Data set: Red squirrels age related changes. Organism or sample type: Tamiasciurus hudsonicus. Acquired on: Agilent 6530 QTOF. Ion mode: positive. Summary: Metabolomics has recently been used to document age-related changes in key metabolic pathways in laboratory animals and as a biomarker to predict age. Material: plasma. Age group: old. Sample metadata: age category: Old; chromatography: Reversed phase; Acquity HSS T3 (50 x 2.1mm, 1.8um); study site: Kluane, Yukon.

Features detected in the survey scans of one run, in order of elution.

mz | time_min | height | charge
169.038 | 1.03 | 1.4e4 | 1
95.010 | 1.03 | 4.6e3 | -
116.106 | 1.04 | 7.3e3 | 1
168.098 | 1.04 | 5.3e3 | -
119.017 | 1.04 | 5.0e3 | -
280.139 | 1.04 | 3.9e3 | -
230.994 | 1.04 | 6.2e3 | -
210.061 | 1.04 | 6.0e3 | -
319.123 | 1.04 | 5.5e3 | -
451.008 | 1.04 | 4.8e3 | 1
351.052 | 1.04 | 4.7e3 | 1
58.066 | 1.04 | 3.7e3 | -
229.031 | 1.04 | 3.4e3 | -
193.038 | 1.04 | 3.3e3 | -
175.023 | 1.05 | 1.3e4 | 1
139.003 | 1.05 | 1.1e4 | -
429.027 | 1.05 | 1.0e4 | 1
407.042 | 1.05 | 5.1e3 | -
197.986 | 1.05 | 5.0e3 | -
334.967 | 1.05 | 4.0e3 | -
111.008 | 1.05 | 3.3e3 | -
319.025 | 1.05 | 3.1e3 | -
319.120 | 1.06 | 5.5e3 | 1
156.071 | 1.07 | 4.7e3 | -
101.024 | 1.09 | 8.7e3 | -
141.016 | 1.09 | 7.0e3 | -
162.999 | 1.09 | 4.5e3 | -
273.083 | 1.09 | 3.1e3 | -
202.592 | 1.10 | 9.4e3 | -
295.067 | 1.11 | 2.0e4 | 1
194.079 | 1.11 | 9.7e3 | -
175.007 | 1.11 | 8.1e3 | -
202.109 | 1.13 | 6.8e3 | -
143.033 | 1.14 | 9.6e3 | -
208.065 | 1.14 | 4.2e3 | -
266.187 | 1.14 | 3.5e3 | 1
427.109 | 1.17 | 1.4e4 | 1
266.186 | 1.18 | 3.3e3 | 1
141.066 | 1.21 | 4.5e3 | -
152.034 | 1.22 | 1.6e4 | -
148.097 | 1.23 | 9.7e3 | -
84.045 | 1.23 | 6.1e3 | -
107.071 | 1.24 | 3.0e3 | -
132.073 | 1.25 | 8.1e3 | -
169.057 | 1.25 | 4.0e3 | -
90.055 | 1.25 | 3.3e3 | -
125.987 | 1.26 | 4.4e3 | -
173.139 | 1.26 | 4.3e3 | -
192.069 | 1.27 | 6.1e3 | -
185.041 | 1.27 | 3.1e3 | -
154.046 | 1.28 | 1.6e4 | -
114.056 | 1.28 | 4.9e3 | -
88.039 | 1.29 | 1.1e4 | -
225.088 | 1.29 | 3.1e3 | -
276.086 | 1.29 | 1.3e4 | 1
140.068 | 1.29 | 7.8e3 | -
125.020 | 1.30 | 1.5e4 | -
204.129 | 1.30 | 9.2e3 | -
147.001 | 1.30 | 7.2e3 | -
197.984 | 1.30 | 4.9e3 | -
226.047 | 1.31 | 3.6e3 | -
127.035 | 1.33 | 2.1e4 | -
123.043 | 1.33 | 1.3e4 | -
147.071 | 1.33 | 1.1e4 | -
247.049 | 1.33 | 4.1e3 | -
233.057 | 1.33 | 3.9e3 | -
229.154 | 1.34 | 2.0e4 | 1
450.162 | 1.34 | 1.4e4 | 1
147.043 | 1.34 | 1.1e4 | -
205.062 | 1.34 | 5.5e3 | -
149.017 | 1.34 | 3.8e3 | -
119.048 | 1.34 | 6.8e3 | -
472.145 | 1.34 | 6.1e3 | -
188.127 | 1.34 | 5.8e3 | -
171.063 | 1.36 | 5.7e3 | -
164.074 | 1.36 | 3.8e3 | -
222.081 | 1.37 | 7.2e3 | 1
233.008 | 1.37 | 3.7e3 | -
490.160 | 1.37 | 3.2e3 | 1
185.042 | 1.38 | 4.4e3 | -
113.035 | 1.39 | 7.8e3 | -
267.059 | 1.39 | 6.7e3 | 1
307.585 | 1.39 | 4.8e3 | -
245.078 | 1.39 | 4.0e3 | -
613.158 | 1.40 | 7.8e3 | 1
160.130 | 1.41 | 4.3e3 | -
241.154 | 1.41 | 3.9e3 | -
298.086 | 1.41 | 3.0e3 | -
276.101 | 1.42 | 5.6e3 | -
69.070 | 1.46 | 9.5e3 | -
144.101 | 1.47 | 1.8e4 | -
231.084 | 1.48 | 8.3e3 | -
284.098 | 1.48 | 7.1e3 | -
340.196 | 1.49 | 1.1e4 | 1
499.164 | 1.49 | 3.1e3 | -
408.149 | 1.49 | 4.5e3 | -
147.077 | 1.50 | 7.9e3 | -
575.127 | 1.51 | 8.8e3 | 1
437.140 | 1.51 | 3.0e3 | -
307.045 | 1.53 | 1.6e4 | 1
432.236 | 1.54 | 4.1e3 | 1
176.070 | 1.54 | 6.2e3 | -
238.155 | 1.59 | 7.3e3 | 1
146.080 | 1.62 | 3.2e3 | -
278.125 | 1.63 | 5.1e3 | -
164.074 | 1.64 | 3.1e3 | -
210.080 | 1.68 | 3.7e3 | -
162.106 | 1.69 | 3.0e3 | -
413.105 | 1.70 | 3.4e3 | -
194.117 | 1.70 | 3.3e3 | -
129.065 | 1.70 | 3.0e3 | -
232.063 | 1.71 | 5.4e3 | 1
166.048 | 1.71 | 5.2e3 | -
130.073 | 1.72 | 4.7e3 | -
227.053 | 1.73 | 5.6e3 | -
222.083 | 1.73 | 4.4e3 | -
227.055 | 1.74 | 4.8e3 | -
141.063 | 1.74 | 3.9e3 | -
72.081 | 1.74 | 4.1e3 | -
169.048 | 1.79 | 1.9e4 | -
186.112 | 1.79 | 1.6e4 | 1
147.076 | 1.80 | 4.8e3 | -
144.066 | 1.81 | 1.7e4 | -
221.092 | 1.81 | 6.6e3 | -
231.085 | 1.82 | 5.8e3 | -
154.057 | 1.83 | 1.6e4 | -
136.058 | 1.83 | 1.3e4 | -
115.040 | 1.83 | 4.7e3 | -
175.048 | 1.84 | 2.0e4 | 1
293.244 | 1.84 | 6.0e3 | -
443.129 | 1.85 | 7.6e3 | 1
276.144 | 1.85 | 3.5e3 | 1
216.122 | 1.86 | 4.1e3 | 1
422.116 | 1.87 | 4.7e3 | 1
556.142 | 1.87 | 3.7e3 | 2
552.181 | 1.88 | 9.4e3 | 1
353.041 | 1.88 | 3.0e3 | 1
561.156 | 1.89 | 3.9e3 | -
294.155 | 1.89 | 1.1e4 | -
211.087 | 1.91 | 7.7e3 | -
186.058 | 1.92 | 7.2e3 | -
326.088 | 1.95 | 5.4e3 | 1
203.054 | 1.99 | 7.0e3 | -
97.969 | 1.99 | 3.2e3 | -
252.121 | 1.99 | 3.1e3 | -
202.052 | 2.01 | 7.0e3 | -
457.184 | 2.01 | 4.6e3 | 1
180.070 | 2.01 | 3.4e3 | -
262.166 | 2.02 | 1.5e4 | 1
279.102 | 2.04 | 7.8e3 | -
212.092 | 2.05 | 4.2e3 | -
61.040 | 2.05 | 3.5e3 | -
220.101 | 2.06 | 4.6e3 | -
174.112 | 2.07 | 1.2e4 | 1
250.132 | 2.09 | 3.0e3 | -
156.138 | 2.11 | 3.2e3 | -
227.054 | 2.12 | 3.2e3 | -
441.188 | 2.13 | 5.8e3 | 1
139.039 | 2.14 | 4.4e3 | -
162.110 | 2.14 | 3.1e3 | -
252.124 | 2.15 | 6.0e3 | -
247.129 | 2.16 | 6.5e3 | 1
271.093 | 2.18 | 7.6e3 | -
144.066 | 2.21 | 1.7e4 | -
166.050 | 2.21 | 5.1e3 | -
136.075 | 2.21 | 4.9e3 | -
231.074 | 2.23 | 4.7e3 | -
163.086 | 2.24 | 3.9e3 | -
94.066 | 2.25 | 6.0e3 | -
289.090 | 2.25 | 4.3e3 | -
290.159 | 2.28 | 6.3e3 | 1
185.046 | 2.29 | 3.4e3 | -
156.138 | 2.29 | 3.1e3 | -
101.060 | 2.30 | 1.1e4 | 1
141.052 | 2.30 | 9.0e3 | -
191.046 | 2.30 | 7.8e3 | -
169.061 | 2.30 | 7.5e3 | -
185.043 | 2.30 | 3.4e3 | -
231.031 | 2.31 | 6.7e3 | -
82.990 | 2.31 | 4.4e3 | -
153.065 | 2.32 | 8.5e3 | 1
151.096 | 2.33 | 5.0e3 | -
367.150 | 2.33 | 5.0e3 | 1
215.088 | 2.35 | 5.7e3 | -
182.985 | 2.36 | 4.0e3 | -
158.003 | 2.39 | 3.4e3 | -
172.977 | 2.40 | 6.2e3 | -
125.058 | 2.41 | 6.3e3 | -
321.210 | 2.42 | 3.0e3 | -
141.959 | 2.43 | 1.6e4 | -
279.101 | 2.43 | 7.8e3 | 1
168.064 | 2.43 | 4.2e3 | -
127.072 | 2.44 | 5.8e3 | -
84.960 | 2.44 | 5.0e3 | -
146.081 | 2.45 | 4.0e3 | -
291.039 | 2.50 | 4.7e3 | -
210.017 | 2.51 | 3.0e3 | -
169.057 | 2.53 | 3.2e3 | -
390.090 | 2.54 | 3.4e3 | -
100.081 | 2.55 | 7.3e3 | -
247.093 | 2.55 | 5.2e3 | -
107.017 | 2.56 | 3.3e3 | -
331.131 | 2.57 | 1.9e4 | 1
103.023 | 2.57 | 8.9e3 | 1
876.227 | 2.58 | 5.3e3 | 1
148.045 | 2.58 | 4.0e3 | -
298.080 | 2.59 | 1.1e4 | 1
521.134 | 2.59 | 6.6e3 | 1
239.047 | 2.60 | 1.1e4 | -
137.013 | 2.60 | 5.0e3 | -
290.126 | 2.63 | 3.9e3 | -
185.077 | 2.71 | 3.0e3 | -
151.061 | 2.72 | 4.8e3 | -
132.101 | 2.73 | 1.0e4 | -
188.127 | 2.73 | 5.1e3 | 1
223.088 | 2.73 | 3.6e3 | -
245.100 | 2.74 | 1.2e4 | -
202.142 | 2.75 | 1.7e4 | -
86.097 | 2.76 | 4.1e3 | -
173.127 | 2.76 | 3.4e3 | -
298.118 | 2.77 | 3.2e3 | -
118.086 | 2.78 | 6.5e3 | -
195.109 | 2.78 | 4.8e3 | -
185.073 | 2.78 | 3.1e3 | -
247.143 | 2.81 | 8.4e3 | 1
180.066 | 2.81 | 6.5e3 | -
158.002 | 2.83 | 3.9e3 | -
497.197 | 2.84 | 1.1e4 | 1
127.055 | 2.84 | 5.7e3 | -
137.047 | 2.84 | 4.3e3 | -
140.142 | 2.84 | 3.8e3 | -
265.079 | 2.84 | 3.8e3 | -
159.049 | 2.84 | 3.3e3 | 2
395.257 | 2.85 | 3.3e3 | -
250.094 | 2.88 | 4.4e3 | -
157.083 | 2.89 | 7.0e3 | -
311.125 | 2.89 | 5.6e3 | -
225.044 | 2.90 | 3.9e3 | -
247.025 | 2.90 | 1.6e4 | -
199.107 | 2.92 | 5.3e3 | -
485.090 | 2.93 | 1.3e4 | 1
480.136 | 2.93 | 3.7e3 | 1
276.180 | 2.94 | 6.6e3 | 1
328.139 | 2.96 | 3.3e3 | 1
207.088 | 2.98 | 1.2e4 | 1
229.075 | 2.98 | 3.3e3 | -
141.052 | 2.99 | 6.1e3 | -
126.975 | 3.00 | 3.2e3 | -
185.078 | 3.01 | 1.1e4 | -
209.074 | 3.02 | 5.9e3 | -
127.074 | 3.02 | 4.9e3 | -
182.985 | 3.02 | 4.7e3 | -
182.078 | 3.03 | 3.3e3 | -
158.080 | 3.05 | 1.0e4 | -
144.101 | 3.08 | 5.2e3 | -
141.053 | 3.08 | 3.1e3 | -
282.120 | 3.09 | 3.3e3 | -
97.969 | 3.11 | 3.3e3 | -
171.063 | 3.17 | 7.7e3 | -
158.020 | 3.18 | 5.8e3 | -
382.180 | 3.20 | 5.9e3 | 1
178.090 | 3.21 | 1.4e4 | 1
238.111 | 3.22 | 2.0e4 | 1
114.091 | 3.22 | 4.5e3 | -
169.047 | 3.23 | 1.7e4 | -
129.055 | 3.23 | 7.3e3 | -
320.207 | 3.24 | 1.3e4 | 1
146.118 | 3.26 | 1.1e4 | -
100.112 | 3.27 | 3.7e3 | -
213.075 | 3.28 | 4.5e3 | -
167.083 | 3.28 | 3.4e3 | -
172.977 | 3.30 | 7.3e3 | 1
144.102 | 3.31 | 1.9e4 | -
384.115 | 3.34 | 5.9e3 | 1
141.958 | 3.35 | 1.8e4 | -
169.090 | 3.35 | 3.0e3 | -
461.212 | 3.39 | 9.0e3 | 1
243.108 | 3.39 | 6.1e3 | -
129.536 | 3.39 | 3.5e3 | -
435.178 | 3.40 | 4.1e3 | 1
194.088 | 3.40 | 1.1e4 | -
261.103 | 3.50 | 6.6e3 | 1
111.044 | 3.50 | 5.7e3 | 1
259.201 | 3.50 | 3.4e3 | -
158.152 | 3.52 | 3.3e3 | -
59.050 | 3.53 | 4.4e3 | -
100.112 | 3.55 | 1.7e4 | 1
158.004 | 3.56 | 3.9e3 | -
311.160 | 3.59 | 1.2e4 | 1
485.092 | 3.59 | 6.8e3 | 1
217.105 | 3.60 | 1.4e4 | -
255.132 | 3.60 | 6.1e3 | -
195.122 | 3.60 | 3.5e3 | -
172.133 | 3.61 | 7.5e3 | 1
237.122 | 3.61 | 6.3e3 | 1
277.116 | 3.62 | 4.0e3 | -
289.051 | 3.63 | 3.0e3 | -
144.080 | 3.66 | 9.3e3 | -
399.214 | 3.66 | 9.2e3 | 1
130.066 | 3.66 | 8.2e3 | -
433.166 | 3.66 | 4.0e3 | -
131.067 | 3.66 | 3.2e3 | -
145.080 | 3.66 | 3.0e3 | -
413.180 | 3.67 | 1.2e4 | 1
197.128 | 3.67 | 5.3e3 | 1
132.084 | 3.68 | 1.5e4 | -
147.062 | 3.68 | 6.7e3 | -
243.054 | 3.68 | 6.2e3 | -
118.074 | 3.68 | 5.0e3 | -
133.081 | 3.68 | 4.7e3 | -
170.061 | 3.68 | 3.8e3 | -
431.170 | 3.69 | 7.2e3 | 1
143.071 | 3.69 | 5.0e3 | -
651.225 | 3.69 | 3.9e3 | 1
196.098 | 3.70 | 5.6e3 | -
169.047 | 3.70 | 3.1e3 | -
528.112 | 3.71 | 3.5e3 | 1
312.131 | 3.75 | 1.0e4 | 1
334.114 | 3.75 | 4.1e3 | -
384.117 | 3.75 | 4.0e3 | 1
199.057 | 3.79 | 3.4e3 | -
255.084 | 3.80 | 3.3e3 | 1
367.150 | 3.80 | 3.7e3 | 1
126.975 | 3.80 | 3.0e3 | 1
304.175 | 3.83 | 9.0e3 | 1
215.096 | 3.84 | 1.7e4 | -
89.531 | 3.84 | 5.0e3 | -
201.053 | 3.85 | 3.5e3 | -
136.064 | 3.85 | 3.3e3 | -
217.016 | 3.85 | 3.3e3 | 1
197.128 | 3.87 | 6.9e3 | -
324.021 | 3.87 | 5.6e3 | -
129.054 | 3.90 | 7.3e3 | -
135.101 | 3.90 | 4.2e3 | -
59.050 | 3.90 | 9.0e3 | 1
594.227 | 3.90 | 4.0e3 | 1
117.090 | 3.90 | 3.5e3 | -
153.054 | 3.91 | 4.8e3 | -
339.130 | 3.92 | 9.6e3 | 1
189.126 | 3.92 | 3.2e3 | -
165.054 | 3.93 | 3.6e3 | -
123.044 | 3.94 | 9.1e3 | 1
558.242 | 3.94 | 5.8e3 | 1
165.057 | 3.94 | 3.2e3 | -
115.076 | 3.98 | 6.6e3 | -
251.052 | 3.99 | 4.1e3 | -
207.093 | 4.01 | 5.0e3 | -
158.083 | 4.02 | 1.0e4 | -
118.086 | 4.04 | 6.0e3 | -
180.064 | 4.05 | 6.8e3 | -
83.050 | 4.05 | 4.9e3 | 1
225.109 | 4.05 | 3.9e3 | -
243.117 | 4.07 | 3.9e3 | -
163.016 | 4.09 | 1.8e4 | -
340.996 | 4.09 | 5.1e3 | -
371.030 | 4.09 | 3.6e3 | 1
306.051 | 4.10 | 1.9e4 | 2
183.529 | 4.10 | 1.0e4 | 2
194.066 | 4.10 | 7.9e3 | -
325.033 | 4.10 | 7.8e3 | -
251.051 | 4.10 | 7.6e3 | -
449.084 | 4.10 | 6.6e3 | 2
343.061 | 4.10 | 6.5e3 | -
132.101 | 4.10 | 5.6e3 | -
242.027 | 4.10 | 4.8e3 | 2
595.125 | 4.10 | 4.6e3 | 1
159.029 | 4.10 | 1.3e4 | 1
627.064 | 4.10 | 8.4e3 | 1
611.092 | 4.10 | 6.8e3 | 1
597.105 | 4.10 | 6.0e3 | 1
626.057 | 4.10 | 5.0e3 | -
141.018 | 4.10 | 3.8e3 | -
202.143 | 4.10 | 3.7e3 | -
382.022 | 4.11 | 5.0e3 | -
163.517 | 4.11 | 3.1e3 | -
153.056 | 4.12 | 3.3e3 | -
201.075 | 4.13 | 3.5e3 | -
192.069 | 4.19 | 7.1e3 | -
214.052 | 4.19 | 6.8e3 | -
181.082 | 4.19 | 3.4e3 | -
60.081 | 4.20 | 3.3e3 | -
165.112 | 4.23 | 1.2e4 | -
103.075 | 4.23 | 3.1e3 | -
236.128 | 4.27 | 1.8e4 | 1
139.073 | 4.31 | 1.1e4 | -
224.096 | 4.34 | 4.6e3 | -
246.074 | 4.35 | 4.0e3 | -
159.028 | 4.35 | 3.8e3 | -
288.108 | 4.35 | 1.1e4 | -
412.190 | 4.35 | 4.0e3 | 1
563.137 | 4.35 | 3.2e3 | 1
175.531 | 4.36 | 6.4e3 | -
182.079 | 4.36 | 4.5e3 | -
225.111 | 4.36 | 4.2e3 | -
160.096 | 4.39 | 3.7e3 | -
192.067 | 4.40 | 3.1e3 | -
244.064 | 4.40 | 1.2e4 | -
189.019 | 4.40 | 7.2e3 | -
196.096 | 4.40 | 3.5e3 | -
126.975 | 4.40 | 3.1e3 | -
